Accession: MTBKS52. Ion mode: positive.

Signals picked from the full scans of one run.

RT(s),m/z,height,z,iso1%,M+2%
90,175.024,2.1e1,-,-,-
90,102.091,5.9e0,-,-,-
90,104.066,3.0e0,-,-,-
90,173.968,3.0e0,-,-,-
91,491.903,4.1e0,-,-,-
91,229.157,2.8e1,-,-,-
91,127.035,5.1e0,-,-,-
92,245.956,4.1e0,-,-,-
92,538.104,4.1e0,-,-,-
92,346.128,1.2e1,-,-,-
92,157.968,4.1e0,-,-,-
93,133.062,4.1e0,-,-,-
94,114.970,1.6e1,-,-,-
94,643.196,6.1e0,-,-,-
94,111.990,4.1e0,-,-,-
94,166.065,2.0e0,-,-,-
94,256.128,1.6e1,-,-,-
95,112.954,4.1e0,-,-,-
96,332.134,9.1e0,-,-,-
96,213.973,4.1e0,-,-,-
96,260.966,4.1e0,-,-,-
96,446.879,3.0e0,-,-,-
96,275.905,4.1e0,-,-,-
97,102.095,1.0e1,-,-,-
97,142.960,5.5e0,-,-,-
97,112.970,4.1e0,-,-,-
98,159.967,7.1e0,-,-,-
98,118.950,5.6e0,-,-,-
98,538.135,7.1e0,-,-,-
98,183.078,4.1e0,-,-,-
98,347.889,3.0e0,-,-,-
99,113.965,2.7e1,-,-,-
99,275.998,1.1e1,-,-,-
99,182.086,1.1e1,-,-,-
99,375.998,3.0e0,-,-,-
100,139.036,4.1e0,-,-,-
101,124.046,1.1e1,-,-,-
101,145.929,7.1e0,-,-,-
101,112.958,6.9e0,-,-,-
101,157.022,5.1e0,-,-,-
101,161.037,3.0e0,-,-,-
101,514.125,1.9e1,-,-,-
101,381.085,1.2e1,-,-,-
101,102.088,6.1e0,-,-,-
102,169.022,3.0e0,-,-,-
102,101.027,6.1e0,-,-,-
103,166.059,1.7e1,-,-,-
103,115.043,7.1e0,-,-,-
103,466.011,4.1e0,-,-,-
104,121.069,1.2e1,-,-,-
105,322.588,2.5e1,-,-,-
105,385.086,1.0e1,-,-,-
105,143.040,8.1e0,-,-,-
105,145.937,1.8e1,-,-,-
105,137.970,3.0e0,-,-,-
105,157.037,3.0e0,-,-,-
106,229.153,4.1e0,-,-,-
107,130.970,3.1e1,-,-,-
107,101.968,5.1e0,-,-,-
107,435.033,2.0e0,-,-,-
107,514.138,2.1e1,-,-,-
107,143.961,1.9e1,-,-,-
107,190.077,1.4e1,-,-,-
108,135.945,8.1e0,-,-,-
108,313.576,6.1e0,-,-,-
108,112.953,5.1e0,-,-,-
109,114.973,1.1e1,-,-,-
109,515.134,8.4e0,1,36,-
109,135.949,5.1e0,-,-,-
109,643.168,3.6e1,-,-,-
109,113.968,2.8e1,-,-,-
109,391.018,8.1e0,-,-,-
110,114.051,1.4e1,-,-,-
111,130.008,3.0e0,-,-,-
112,230.151,4.1e0,-,-,-
112,229.154,3.1e1,-,-,-
112,159.023,7.1e0,-,-,-
113,213.979,3.6e1,-,-,-
113,666.083,3.4e1,1,68,-
113,334.036,1.2e1,-,-,-
113,299.059,7.1e0,-,-,-
114,615.461,2.0e0,-,-,-
114,241.156,2.5e1,-,-,-
114,230.990,6.1e0,-,-,-
115,219.055,4.1e0,-,-,-
115,112.963,1.3e1,-,-,-
115,143.959,1.1e1,-,-,-
116,430.146,1.0e1,-,-,-
116,208.952,5.1e0,-,-,-
117,157.044,4.1e0,-,-,-
117,309.117,3.0e0,-,-,-
117,252.078,8.1e0,-,-,-
117,102.096,6.1e0,-,-,-
117,368.153,3.3e0,-,-,-
118,140.958,4.1e0,-,-,-
118,223.075,3.0e0,-,-,-
118,139.014,4.1e0,-,-,-
119,121.066,1.2e1,-,-,-
119,268.675,9.8e0,-,-,-
119,100.514,4.1e0,-,-,-
